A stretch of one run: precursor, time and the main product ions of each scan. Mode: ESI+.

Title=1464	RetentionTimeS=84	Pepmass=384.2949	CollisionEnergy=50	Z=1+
142.1954, 100
109.5435, 81
59.0491, 81
50.2578, 90

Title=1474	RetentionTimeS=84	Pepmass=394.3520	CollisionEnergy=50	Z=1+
212.7618, 69
173.8303, 67
89.0597, 100

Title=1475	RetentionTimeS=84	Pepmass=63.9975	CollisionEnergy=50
59.8535, 100
44.4781, 78

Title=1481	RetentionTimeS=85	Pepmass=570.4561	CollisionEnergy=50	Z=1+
435.1357, 88
386.5053, 79
365.0725, 89
246.2800, 100
152.2856, 88
103.4870, 78
74.3968, 91
70.7132, 100

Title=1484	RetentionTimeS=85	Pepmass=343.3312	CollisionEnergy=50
322.6592, 83
280.8891, 95
232.5285, 89
191.7624, 76
93.4056, 82
91.7168, 78
58.7091, 100

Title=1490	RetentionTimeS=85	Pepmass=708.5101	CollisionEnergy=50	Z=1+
663.4562, 6
607.3937, 32
551.3276, 65
495.2665, 100
439.2034, 56
383.1413, 55
327.0781, 77
251.0482, 16
244.2745, 6
135.0399, 6

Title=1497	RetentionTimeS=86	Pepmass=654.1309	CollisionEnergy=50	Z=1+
654.1313, 100
619.1628, 47
595.1163, 7
560.1495, 46
559.1405, 17
501.1364, 73
500.1276, 20
499.1230, 7
486.1122, 6
485.1054, 7

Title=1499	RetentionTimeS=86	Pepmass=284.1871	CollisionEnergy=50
260.2476, 54
243.2711, 49
133.0868, 81
89.0600, 100
65.8937, 50

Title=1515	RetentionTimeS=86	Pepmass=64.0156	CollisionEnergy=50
43.4268, 100

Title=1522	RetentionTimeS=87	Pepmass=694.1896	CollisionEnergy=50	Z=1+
616.1757, 100
557.1626, 66
498.1493, 54
497.1415, 42
496.1402, 3
483.1265, 14
482.1176, 5
468.1052, 5
467.0953, 2

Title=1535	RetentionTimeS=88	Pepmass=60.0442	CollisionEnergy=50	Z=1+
60.0443, 100
43.0178, 35
42.0338, 2

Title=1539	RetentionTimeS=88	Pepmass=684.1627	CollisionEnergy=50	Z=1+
656.1681, 31
594.1661, 72
521.1395, 100
498.1549, 23
471.1641, 11
368.7344, 11
342.8883, 11
96.9886, 10
73.0466, 13

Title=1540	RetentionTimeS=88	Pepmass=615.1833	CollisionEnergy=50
615.1828, 100
557.1649, 18
556.1706, 78
498.1500, 18
497.1558, 80
496.1494, 59
495.1458, 9
482.1334, 16
481.1247, 12
467.1097, 5

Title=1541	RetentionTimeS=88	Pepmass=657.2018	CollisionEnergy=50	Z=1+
616.1732, 81
557.1702, 100
476.9055, 83
231.2467, 71
106.1071, 70

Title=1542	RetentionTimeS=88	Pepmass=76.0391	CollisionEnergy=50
76.0394, 100
71.5254, 37

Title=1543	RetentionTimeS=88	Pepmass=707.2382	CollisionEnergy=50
616.1783, 100
228.4236, 74
225.3363, 64
99.5452, 91
94.2999, 65
87.6572, 78

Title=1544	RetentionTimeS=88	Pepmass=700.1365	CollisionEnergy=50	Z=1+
647.3094, 100
610.1469, 76
545.6724, 70
228.2870, 73

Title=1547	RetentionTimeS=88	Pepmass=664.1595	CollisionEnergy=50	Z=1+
619.1644, 100
560.1471, 52
559.1375, 25
547.1458, 38
501.1367, 75
496.2707, 49
454.4497, 21
440.2006, 20
384.1425, 24
327.0819, 37

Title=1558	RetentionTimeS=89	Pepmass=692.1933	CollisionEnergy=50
668.4749, 8
614.1802, 100
602.7598, 7
555.1667, 80
496.1540, 65
495.1455, 37
328.1487, 7
254.2689, 7
107.0483, 8
93.9714, 7

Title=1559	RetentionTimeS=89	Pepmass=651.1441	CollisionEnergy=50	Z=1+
651.1478, 31
615.1689, 100
592.1229, 20
557.1606, 55
542.1423, 29
541.1279, 25
498.1502, 35
497.1419, 47
483.1284, 50
482.1193, 28

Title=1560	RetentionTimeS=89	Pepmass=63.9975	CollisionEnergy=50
61.5825, 81
50.6735, 83
48.6049, 99
48.2180, 82
46.3719, 90
45.3117, 98
43.9769, 82
42.9556, 83
42.5345, 100
41.7147, 87

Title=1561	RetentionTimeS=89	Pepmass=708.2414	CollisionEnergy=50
551.3309, 65
495.2656, 79
439.1998, 36
383.1401, 57
327.0779, 100
82.0943, 22

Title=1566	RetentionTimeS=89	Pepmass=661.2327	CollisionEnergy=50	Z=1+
616.1779, 53
615.1682, 32
557.1661, 88
544.1556, 56
498.1509, 100
497.1422, 48
485.1400, 60
484.1329, 26
483.1265, 34
482.1185, 33

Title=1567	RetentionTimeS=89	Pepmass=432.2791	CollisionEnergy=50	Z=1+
305.8309, 100
96.4386, 95

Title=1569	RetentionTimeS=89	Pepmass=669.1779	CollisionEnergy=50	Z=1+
622.6766, 23
616.1750, 100
557.1694, 97
498.1502, 62
497.1433, 35
437.6992, 22
324.9194, 21
248.1560, 21
120.9319, 20
85.0082, 21

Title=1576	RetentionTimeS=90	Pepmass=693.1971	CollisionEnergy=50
616.1766, 45
615.1803, 100
557.1609, 27
556.1707, 76
498.1483, 22
497.1552, 60
496.1535, 56
384.0729, 12
241.0497, 12

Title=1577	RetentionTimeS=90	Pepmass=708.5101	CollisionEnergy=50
654.1056, 30
551.3309, 100
497.6512, 31
495.2726, 59
439.2039, 53
388.6922, 29
384.0495, 32
383.1428, 36
350.6982, 35
327.0780, 45

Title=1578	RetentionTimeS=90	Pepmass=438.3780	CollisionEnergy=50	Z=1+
378.9709, 62
330.4073, 59
299.2132, 57
89.0599, 100
86.9161, 59

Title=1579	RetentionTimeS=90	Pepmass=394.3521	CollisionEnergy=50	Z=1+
89.0598, 100
61.8570, 80
51.4548, 66

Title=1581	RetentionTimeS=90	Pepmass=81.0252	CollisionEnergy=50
65.9934, 100
64.9857, 6
64.0141, 13
63.0063, 49
61.0104, 3
48.9907, 4
42.0337, 15

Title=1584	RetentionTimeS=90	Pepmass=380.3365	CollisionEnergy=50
197.0495, 100
132.1257, 87
88.1023, 81
62.0084, 82

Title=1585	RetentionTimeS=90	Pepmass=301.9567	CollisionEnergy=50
234.3710, 67
126.4195, 57
94.6086, 61
94.2901, 58
62.0187, 100

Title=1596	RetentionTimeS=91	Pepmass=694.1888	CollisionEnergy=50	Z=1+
619.1832, 77
617.1768, 100
616.1801, 26
560.1693, 37
558.1638, 91
501.1599, 29
500.1534, 36
499.1533, 92
498.1455, 60
484.1275, 27

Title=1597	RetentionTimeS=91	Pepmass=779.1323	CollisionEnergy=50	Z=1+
607.0439, 83
289.6582, 85
228.4311, 100
94.2618, 86

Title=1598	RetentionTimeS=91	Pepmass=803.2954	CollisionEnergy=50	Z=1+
616.1738, 100
557.1619, 84
498.1506, 59
497.1411, 37
483.1238, 18
482.1168, 8
439.2483, 6
184.8382, 7

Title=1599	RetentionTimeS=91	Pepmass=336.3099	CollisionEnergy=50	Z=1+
134.3568, 86
99.2212, 88
98.6844, 100
81.3369, 94
73.1832, 87
56.3731, 92

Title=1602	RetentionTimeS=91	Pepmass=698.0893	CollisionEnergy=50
654.0972, 25
618.1821, 28
582.0825, 39
559.1747, 19
518.1535, 100
511.1572, 23
510.1489, 18
509.1401, 24
503.1360, 44
496.1348, 32

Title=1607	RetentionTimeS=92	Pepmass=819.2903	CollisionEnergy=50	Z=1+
616.1756, 100
557.2761, 2
557.1625, 81
557.0507, 3
498.1496, 61
497.1414, 41
483.1268, 14
482.1161, 5
481.1119, 2
468.1053, 3

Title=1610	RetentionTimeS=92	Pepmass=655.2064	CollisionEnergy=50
624.1490, 87
249.6755, 100
162.0766, 99
107.3809, 87

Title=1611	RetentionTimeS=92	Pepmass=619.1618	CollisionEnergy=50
560.1702, 100
559.1677, 17
558.1648, 15
501.1559, 72
500.1512, 75
499.1499, 47
498.1438, 21
486.1357, 12
485.1292, 12
484.1245, 10

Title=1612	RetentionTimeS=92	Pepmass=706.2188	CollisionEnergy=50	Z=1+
616.1749, 100
557.1620, 31
389.8174, 25
75.0011, 21

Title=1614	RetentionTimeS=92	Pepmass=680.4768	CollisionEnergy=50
534.4293, 93
504.0464, 100
324.7024, 100
90.9309, 94

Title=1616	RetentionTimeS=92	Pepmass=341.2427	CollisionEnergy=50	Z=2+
580.8840, 18
468.2195, 18
171.1498, 50
154.1229, 100
129.9946, 16
125.7854, 18
122.6357, 16
121.4145, 17
115.7858, 17
94.7973, 21

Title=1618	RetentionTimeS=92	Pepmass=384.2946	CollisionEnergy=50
280.5234, 67
158.8912, 85
144.8073, 66
95.3901, 74
76.3705, 70
61.2755, 74
59.0492, 100

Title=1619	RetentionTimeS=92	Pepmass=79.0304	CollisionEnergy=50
63.9976, 100
62.9898, 5
62.0184, 10
61.0106, 47
42.0337, 18

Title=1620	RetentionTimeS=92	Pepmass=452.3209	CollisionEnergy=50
186.2742, 56
89.0599, 100

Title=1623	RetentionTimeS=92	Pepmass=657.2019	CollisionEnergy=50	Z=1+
616.1776, 100
557.1664, 54
498.1524, 37
497.1435, 32
483.1230, 15

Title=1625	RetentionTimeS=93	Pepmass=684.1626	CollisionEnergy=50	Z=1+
656.1699, 22
638.1576, 16
612.1780, 19
594.1686, 63
579.1462, 16
562.1731, 10
550.1786, 12
521.1393, 100
498.1497, 33
497.1425, 10

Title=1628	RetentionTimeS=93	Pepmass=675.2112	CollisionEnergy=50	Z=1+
617.1805, 100
558.1711, 41
557.1571, 33
499.1553, 39
498.1432, 33
135.8235, 24
126.0907, 27

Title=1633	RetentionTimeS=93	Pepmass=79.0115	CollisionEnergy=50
63.9976, 100
62.9898, 4
62.0184, 12
61.0106, 51
46.9950, 3
42.0338, 19

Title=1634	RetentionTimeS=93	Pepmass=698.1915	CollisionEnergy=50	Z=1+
618.1803, 45
582.0842, 38
559.1697, 46
518.1550, 100
511.1567, 25
503.1327, 59
500.1550, 35
499.1458, 35
498.1501, 28
496.1329, 26

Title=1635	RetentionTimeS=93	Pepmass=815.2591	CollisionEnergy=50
616.1726, 100
557.1652, 84
498.1510, 63
497.1422, 42
483.1295, 18
441.7974, 15

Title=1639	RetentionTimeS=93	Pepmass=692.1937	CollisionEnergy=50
614.1803, 100
555.1672, 68
496.1543, 54
495.1461, 36
494.1399, 2
481.1316, 9
480.1227, 5
468.1236, 2
466.1097, 4

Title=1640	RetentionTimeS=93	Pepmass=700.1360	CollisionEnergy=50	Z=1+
610.1408, 95
557.1616, 47
537.1122, 65
520.1551, 51
498.1494, 100
497.1411, 56
183.7936, 29

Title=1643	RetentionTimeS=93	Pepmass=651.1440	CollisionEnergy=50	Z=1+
651.1451, 41
615.1707, 100
592.1310, 28
557.1607, 52
542.1417, 34
541.1324, 19
498.1520, 58
497.1409, 62
483.1267, 49
482.1203, 38

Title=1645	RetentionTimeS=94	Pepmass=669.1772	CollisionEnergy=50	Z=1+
617.1808, 100
558.1637, 79
499.1563, 48
498.1480, 70

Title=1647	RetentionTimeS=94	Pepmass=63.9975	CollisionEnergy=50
63.9975, 95
56.5242, 88
49.1534, 87
45.8553, 100

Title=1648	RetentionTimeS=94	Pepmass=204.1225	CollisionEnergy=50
129.2225, 100
109.9335, 65
89.2509, 66
84.0324, 64

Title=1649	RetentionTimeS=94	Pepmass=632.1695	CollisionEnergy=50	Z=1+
632.1697, 100
604.1718, 10
603.1691, 9
573.1580, 40
530.1357, 13
514.1429, 23
513.1357, 10
472.1333, 12
471.1271, 23
470.1187, 12

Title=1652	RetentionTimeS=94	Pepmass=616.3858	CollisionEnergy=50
557.1624, 100
498.1493, 76
497.1415, 50
496.1353, 3
483.1258, 15
482.1180, 7
468.1011, 5

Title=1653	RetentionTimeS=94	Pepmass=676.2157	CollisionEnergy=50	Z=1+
630.1570, 100
617.1733, 33
571.1454, 66
512.1343, 29
499.1401, 25
93.9966, 22

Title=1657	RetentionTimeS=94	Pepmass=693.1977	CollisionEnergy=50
616.1771, 27
615.1833, 100
557.1622, 24
556.1705, 61
555.1662, 8
498.1490, 17
497.1540, 56
496.1507, 44
495.1466, 8
482.1338, 10

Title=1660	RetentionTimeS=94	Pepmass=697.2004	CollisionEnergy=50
619.1835, 76
617.1786, 100
560.1712, 44
559.1669, 17
558.1656, 80
501.1572, 24
500.1524, 35
499.1520, 76
498.1453, 63
484.1280, 16

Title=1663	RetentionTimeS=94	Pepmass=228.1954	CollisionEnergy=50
95.0859, 100
83.0850, 57
73.0098, 47

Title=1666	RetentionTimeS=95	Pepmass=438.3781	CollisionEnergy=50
369.3929, 41
314.3709, 38
296.9891, 45
89.0596, 100

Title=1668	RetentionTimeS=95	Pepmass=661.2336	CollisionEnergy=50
617.1787, 36
616.1715, 32
557.1622, 72
544.1530, 62
543.1481, 24
498.1498, 100
497.1430, 43
485.1410, 77
484.1354, 42
483.1262, 44

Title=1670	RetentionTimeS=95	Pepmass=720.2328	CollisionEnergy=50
616.1790, 100
557.1642, 53
498.1482, 53
497.1418, 26
488.5947, 11
438.0106, 10
202.0027, 11
170.8721, 11

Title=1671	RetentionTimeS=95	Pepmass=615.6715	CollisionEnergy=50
557.1619, 100
556.1678, 6
498.1489, 99
497.1418, 68
496.1397, 8
483.1255, 20
482.1183, 11
481.1109, 4
468.1020, 7
467.0954, 4

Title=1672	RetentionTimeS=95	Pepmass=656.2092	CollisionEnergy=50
484.1576, 94
347.1969, 91
154.0591, 100
125.1230, 92

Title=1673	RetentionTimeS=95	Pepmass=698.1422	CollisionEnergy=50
620.1868, 55
618.1833, 100
561.1718, 28
559.1660, 88
558.1624, 17
518.1572, 25
500.1538, 75
499.1503, 63
498.1433, 20
483.1216, 17

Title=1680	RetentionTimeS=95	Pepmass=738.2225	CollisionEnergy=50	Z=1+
616.1744, 100
557.1612, 69
498.1471, 53
497.1423, 34
483.1234, 9
440.9438, 7
295.7369, 8

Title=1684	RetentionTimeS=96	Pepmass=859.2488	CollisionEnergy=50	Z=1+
617.1813, 11
616.1755, 100
558.1684, 14
557.1636, 83
499.1517, 6
498.1486, 58
497.1423, 47
496.1434, 5
483.1267, 13
305.2127, 5

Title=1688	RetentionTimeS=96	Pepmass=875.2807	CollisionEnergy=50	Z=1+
658.2816, 10
616.1758, 100
557.1620, 79
498.1499, 64
497.1441, 26
483.1292, 15
189.1398, 10
148.0877, 10
103.0714, 9

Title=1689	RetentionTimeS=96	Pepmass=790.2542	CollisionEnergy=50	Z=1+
759.3874, 10
616.1733, 100
557.1649, 80
498.1490, 58
497.1441, 33
483.1294, 13
313.0252, 10
95.0423, 9
93.9299, 9
87.9515, 10

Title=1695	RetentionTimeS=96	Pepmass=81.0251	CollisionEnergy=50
65.9935, 100
64.9856, 4
64.0142, 12
63.0064, 47
48.9907, 4
42.0337, 13

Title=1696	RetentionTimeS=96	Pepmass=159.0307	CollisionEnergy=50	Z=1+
119.0650, 81
106.1134, 87
99.9830, 85
82.9076, 78
65.0780, 84
62.0070, 77
49.9794, 100
44.0475, 76
43.0605, 79
40.9105, 80

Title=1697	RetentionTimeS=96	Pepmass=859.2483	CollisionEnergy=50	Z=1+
618.1823, 27
617.1781, 42
616.1752, 100
559.1677, 28
558.1683, 30
557.1638, 83
499.1535, 32
498.1463, 89
497.1437, 47
448.9338, 17

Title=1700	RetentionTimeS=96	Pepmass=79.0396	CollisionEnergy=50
63.9976, 100
62.9898, 3
62.0183, 10
61.0106, 48
46.9950, 3
42.0337, 16

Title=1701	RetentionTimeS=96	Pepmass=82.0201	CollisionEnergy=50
82.0201, 100
66.9970, 8
64.0099, 8
42.0341, 7

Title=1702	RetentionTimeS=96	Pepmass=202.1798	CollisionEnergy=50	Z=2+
202.1811, 100
93.2538, 81
58.9649, 94
55.8294, 85
50.2369, 85

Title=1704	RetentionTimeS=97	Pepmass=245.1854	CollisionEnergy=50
227.0829, 100
188.9940, 70
136.9860, 65
123.9450, 77
98.0020, 76

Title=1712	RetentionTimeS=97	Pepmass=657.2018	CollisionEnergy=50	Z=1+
652.4025, 30
635.6463, 30
616.1793, 100
557.1635, 92
498.1487, 63
497.1360, 67
342.1336, 33
218.0128, 31
98.9703, 31
75.1019, 37

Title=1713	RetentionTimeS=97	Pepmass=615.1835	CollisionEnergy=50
615.1833, 100
557.1624, 15
556.1701, 69
498.1488, 18
497.1557, 74
496.1501, 52
495.1453, 10
482.1317, 14
481.1265, 10
467.1096, 5

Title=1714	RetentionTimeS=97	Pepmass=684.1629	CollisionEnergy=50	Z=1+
656.1741, 20
638.1567, 8
612.1832, 13
594.1680, 55
593.1672, 6
579.1486, 13
550.1833, 9
521.1395, 100
498.1496, 26
497.1454, 9

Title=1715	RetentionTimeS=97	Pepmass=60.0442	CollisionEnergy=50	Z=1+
60.0443, 100
43.0178, 38
42.0337, 1

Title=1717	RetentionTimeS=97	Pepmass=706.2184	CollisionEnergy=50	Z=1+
649.6091, 43
620.3796, 56
617.1831, 100
558.1663, 42
498.1451, 54
120.1523, 38

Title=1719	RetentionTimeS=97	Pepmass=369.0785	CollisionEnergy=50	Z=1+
250.0212, 97
96.8697, 92
95.3467, 100
94.5623, 95
58.2064, 97

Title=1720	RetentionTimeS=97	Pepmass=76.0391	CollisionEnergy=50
76.0393, 100
70.9145, 24
61.2220, 27

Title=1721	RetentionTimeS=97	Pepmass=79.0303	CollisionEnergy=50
63.9976, 100
62.9898, 5
62.0184, 11
61.0105, 49
42.0338, 15

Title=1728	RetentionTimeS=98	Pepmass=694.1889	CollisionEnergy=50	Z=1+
616.1755, 100
557.1625, 62
498.1497, 44
497.1417, 30
483.1260, 10
482.1187, 4
468.1014, 3

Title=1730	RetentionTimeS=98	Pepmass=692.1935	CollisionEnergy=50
614.1794, 100
555.1662, 75
496.1555, 68
495.1461, 47
481.1312, 13
466.1064, 5

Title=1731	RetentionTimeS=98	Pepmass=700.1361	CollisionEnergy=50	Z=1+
610.1414, 100
557.1587, 33
367.2691, 33
307.3914, 29
106.3117, 27
87.3655, 30
74.6157, 27

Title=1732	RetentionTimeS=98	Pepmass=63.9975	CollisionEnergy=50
63.9976, 89
59.9095, 84
59.5153, 90
56.8917, 85
52.7341, 86
51.9438, 93
50.2846, 100
44.2467, 88
42.0357, 84
41.3239, 83

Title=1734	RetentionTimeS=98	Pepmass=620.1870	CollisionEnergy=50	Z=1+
620.1831, 100
561.1714, 44
560.1675, 9
559.1674, 10
502.1514, 24
501.1511, 23
500.1567, 18
499.1533, 16
323.1460, 7
188.8298, 7

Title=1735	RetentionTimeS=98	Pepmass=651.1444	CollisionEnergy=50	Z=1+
651.1498, 23
615.1667, 100
592.1266, 17
557.1594, 49
542.1398, 26
541.1301, 15
498.1514, 52
497.1402, 53
483.1244, 34
482.1147, 37

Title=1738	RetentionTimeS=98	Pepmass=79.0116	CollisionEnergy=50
63.9976, 100
62.9898, 3
62.0184, 11
61.0105, 52
46.9949, 3
42.0338, 17

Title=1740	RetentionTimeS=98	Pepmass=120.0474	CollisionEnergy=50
113.8650, 72
65.9986, 100
59.0694, 73
56.9716, 88
52.0201, 78
47.0721, 65
42.0518, 71
41.9979, 78
40.9138, 83

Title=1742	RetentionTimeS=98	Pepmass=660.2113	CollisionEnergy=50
632.1730, 22
616.1768, 100
559.1424, 30
557.1631, 60
498.1476, 95
497.1459, 49
406.9813, 15

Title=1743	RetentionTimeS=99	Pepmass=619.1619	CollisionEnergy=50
560.1696, 100
559.1689, 18
558.1609, 13
501.1554, 83
500.1514, 70
499.1505, 52
498.1465, 23
486.1342, 13
485.1288, 14
484.1259, 8

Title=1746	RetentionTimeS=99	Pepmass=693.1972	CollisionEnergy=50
616.1761, 47
615.1843, 100
557.1628, 41
556.1714, 89
555.1702, 22
498.1469, 20
497.1517, 84
496.1513, 49
482.1284, 13
139.0418, 13

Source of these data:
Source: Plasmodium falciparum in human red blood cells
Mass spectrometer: Thermo Orbitrap Exploris 240
Sample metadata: time: 12 h; material: red blood cells; health: infected; strain: PfD7-GFP; treatment: vehicle (DMSO); chromatography: HILIC; Atlantis Premier BEH Z-HILIC (100 x 2.1mm, 1.7um)
Dataset: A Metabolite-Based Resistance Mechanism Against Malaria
